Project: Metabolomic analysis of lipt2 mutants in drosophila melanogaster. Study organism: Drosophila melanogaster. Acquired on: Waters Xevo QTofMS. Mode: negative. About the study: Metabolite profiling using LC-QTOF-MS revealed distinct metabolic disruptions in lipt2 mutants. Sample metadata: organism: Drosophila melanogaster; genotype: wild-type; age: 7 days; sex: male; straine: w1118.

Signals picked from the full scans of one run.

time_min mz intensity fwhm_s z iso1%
8.39 145.052 6.1e0 6 - -
8.40 128.955 2.8e1 6 - -
8.40 116.971 1.9e1 18 - -
8.40 192.959 4.7e0 4 - -
8.41 118.926 2.1e1 11 - -
8.41 118.970 7.1e0 4 - -
8.41 94.925 5.1e0 4 - -
8.41 101.933 4.1e0 8 - -
8.41 450.929 4.1e0 4 - -
8.42 92.930 1.3e1 3 - -
8.42 188.977 9.0e0 6 - -
8.43 129.016 2.9e1 7 - -
8.43 112.894 8.1e0 5 - -
8.43 168.835 4.1e0 4 - -
8.44 181.070 2.4e1 20 - -
8.44 60.016 5.1e0 5 - -
8.46 87.045 1.5e1 11 - -
8.46 116.975 1.4e1 5 - -
8.46 102.958 9.1e0 13 - -
8.46 121.026 4.1e0 8 - -
8.46 422.934 2.0e0 6 - -
8.47 204.034 2.0e1 7 - -
8.47 112.042 5.1e0 8 - -
8.48 101.024 6.1e0 8 - -
8.48 158.120 2.0e0 4 - -
8.49 125.060 1.3e1 17 - -
8.49 96.965 1.0e1 13 - -
8.49 228.159 4.1e0 13 - -
8.49 198.086 2.0e0 4 - -
8.50 402.996 1.9e1 7 - -
8.50 128.005 4.1e0 7 - -
8.50 223.021 3.0e0 6 - -
8.50 272.136 2.0e0 6 - -
8.51 112.983 2.4e1 24 - -
8.51 160.938 9.1e0 12 - -
8.53 197.810 1.9e1 5 - -
8.53 118.930 1.7e1 7 - -
8.53 184.058 9.1e0 8 - -
8.53 99.042 8.7e0 4 - -
8.54 100.933 2.6e1 29 - -
8.54 280.131 1.5e1 9 - -
8.54 89.022 1.4e1 15 - -
8.54 74.940 1.2e1 29 - -
8.54 145.056 6.0e0 4 - -
8.54 112.042 5.1e0 8 - -
8.55 200.096 1.5e1 7 - -
8.55 218.003 7.5e0 9 - -
8.55 249.023 2.0e0 4 - -
8.56 204.028 2.5e1 3 - -
8.56 104.952 4.1e0 4 - -
8.57 96.960 9.1e0 8 - -
8.58 108.904 2.2e1 4 - -
8.58 248.021 2.0e1 15 - -
8.58 110.897 1.8e1 15 - -
8.58 87.041 1.4e1 11 - -
8.58 85.029 1.1e1 4 - -
8.58 242.977 5.1e0 5 - -
8.58 103.038 4.0e0 3 - -
8.60 204.032 2.6e1 10 - -
8.60 170.050 1.2e1 6 - -
8.60 118.974 1.1e1 4 - -
8.60 145.049 8.1e0 8 - -
8.60 181.828 2.0e0 3 - -
8.60 88.985 2.0e0 7 - -
8.62 126.060 8.1e0 9 - -
8.63 110.900 1.8e1 6 - -
8.63 144.972 1.7e1 22 - -
8.63 254.969 8.1e0 4 - -
8.63 187.063 5.1e0 10 - -
8.64 219.047 7.1e0 8 - -
8.64 94.924 4.1e0 11 - -
8.65 192.958 7.5e0 4 - -
8.67 60.017 1.1e1 8 - -
8.67 103.043 4.1e0 4 - -
8.67 109.037 4.1e0 6 - -
8.67 300.966 3.0e0 4 - -
8.67 88.046 2.0e0 14 - -
8.67 328.896 2.0e0 4 - -
8.68 72.942 2.9e1 5 - -
8.68 742.067 2.4e1 4 - -
8.68 118.929 2.4e1 17 - -
8.68 112.037 4.1e0 8 - -
8.68 90.999 3.0e0 4 - -
8.70 200.099 2.3e1 10 - -
8.70 99.045 5.1e0 4 - -
8.70 228.158 4.1e0 7 - -
8.71 157.990 2.1e1 7 - -
8.71 442.012 2.0e1 5 - -
8.71 197.808 1.0e1 12 - -
8.71 143.975 7.1e0 8 - -
8.71 346.049 3.0e0 6 - -
8.72 87.010 9.5e0 14 - -
8.72 299.009 6.1e0 6 - -
8.74 128.958 3.0e1 27 - -
8.74 129.018 2.4e1 16 - -
8.74 173.007 2.0e1 8 - -
8.74 87.042 1.2e1 7 - -
8.74 118.974 5.8e0 8 - -
8.74 479.972 5.1e0 8 - -
8.74 126.052 4.1e0 7 - -
8.74 128.053 3.0e0 6 - -
8.76 132.943 3.1e1 16 - -
8.76 202.097 1.0e1 6 - -
8.77 119.033 2.3e1 29 - -
8.77 219.047 8.1e0 5 - -
8.78 195.813 1.5e1 6 - -
8.78 280.132 9.5e0 4 - -
8.78 131.941 4.1e0 6 - -
8.79 116.973 2.4e1 18 - -
8.79 155.002 3.0e0 7 - -
8.81 134.896 1.2e1 8 - -
8.81 135.889 3.0e0 4 - -
8.82 102.957 1.1e1 8 - -
8.82 120.928 7.1e0 4 - -
8.83 320.991 4.9e0 6 - -
8.84 202.984 2.2e1 5 - -
8.84 134.944 1.6e1 14 - -
8.84 113.053 2.0e0 5 - -
8.86 115.038 3.0e1 14 - -
8.86 136.890 1.1e1 6 - -
8.86 184.057 9.0e0 4 - -
8.86 191.012 4.1e0 4 - -
8.88 330.898 2.0e0 6 - -
8.89 87.046 1.3e1 6 - -
8.89 92.930 1.0e1 22 - -
8.90 181.067 3.1e1 3 - -
8.90 352.948 6.1e0 11 - -
8.91 112.986 2.6e1 27 - -
8.91 125.054 1.0e1 11 - -
8.91 207.841 2.0e0 9 - -
8.92 118.932 2.4e1 5 - -
8.92 160.935 1.1e1 7 - -
8.92 234.968 5.1e0 4 - -
8.95 127.043 6.3e0 6 - -
8.96 108.902 2.9e1 32 - -
8.96 280.124 1.1e1 6 - -
8.96 192.091 5.8e0 8 - -
8.96 99.043 5.1e0 10 - -
8.97 110.900 2.0e1 11 - -
8.97 197.809 1.4e1 7 - -
8.97 161.083 7.2e0 5 - -
8.97 74.943 5.5e0 3 - -
8.97 128.005 5.5e0 8 - -
8.98 157.993 2.8e1 18 - -
8.98 129.016 1.1e1 5 - -
8.98 199.804 8.1e0 6 - -
8.99 102.954 1.4e1 14 - -
8.99 202.093 1.2e1 8 - -
8.99 120.930 1.1e1 7 - -
8.99 99.006 3.0e0 6 - -
9.00 132.946 3.1e1 16 - -
9.00 143.036 1.6e1 8 - -
9.00 193.827 2.6e0 4 - -
9.02 119.036 2.8e1 6 - -
9.02 112.897 3.0e0 13 - -
9.02 73.031 2.0e0 5 - -
9.04 87.007 6.1e0 7 - -
9.04 278.116 6.1e0 6 - -
9.04 71.050 4.1e0 6 - -
9.05 240.953 5.1e0 6 - -
9.06 160.938 1.0e1 3 - -
9.07 134.894 1.1e1 8 - -
9.07 125.045 1.1e1 7 - -
9.09 116.972 2.6e1 29 - -
9.09 314.982 6.1e0 6 - -
9.09 80.973 2.0e0 6 - -
9.10 99.012 4.1e0 4 - -
9.11 118.930 2.4e1 23 - -
9.11 169.049 1.7e1 3 - -
9.11 280.131 1.0e1 7 - -
9.11 101.930 4.1e0 4 - -
9.12 60.017 8.3e0 8 - -
9.12 85.028 6.0e0 6 - -
9.12 292.100 2.0e0 5 - -
9.13 119.033 2.7e1 8 - -
9.13 202.984 1.9e1 6 - -
9.14 110.899 1.9e1 17 - -
9.14 118.975 6.4e0 4 - -
9.14 116.927 5.1e0 4 - -
9.14 346.050 3.0e0 5 - -
9.16 119.037 1.9e1 6 - -
9.17 112.892 6.1e0 4 - -
9.18 87.048 8.1e0 4 - -
9.18 61.019 3.0e0 9 - -
9.18 147.064 3.0e0 6 - -
9.18 240.947 3.0e0 8 - -
9.19 143.978 1.0e1 5 - -
9.19 151.041 9.1e0 6 - -
9.19 91.006 6.1e0 4 - -
9.19 98.935 2.0e0 7 - -
9.20 131.941 7.9e0 8 - -
9.20 101.937 6.1e0 8 - -
9.21 119.033 1.8e1 6 - -
9.21 102.958 1.4e1 6 - -
9.21 120.930 9.7e0 4 - -
9.21 184.054 6.1e0 7 - -
9.23 74.942 8.1e0 9 - -
9.24 202.986 1.2e1 9 - -
9.24 118.971 9.1e0 3 - -
9.24 104.959 5.1e0 9 - -
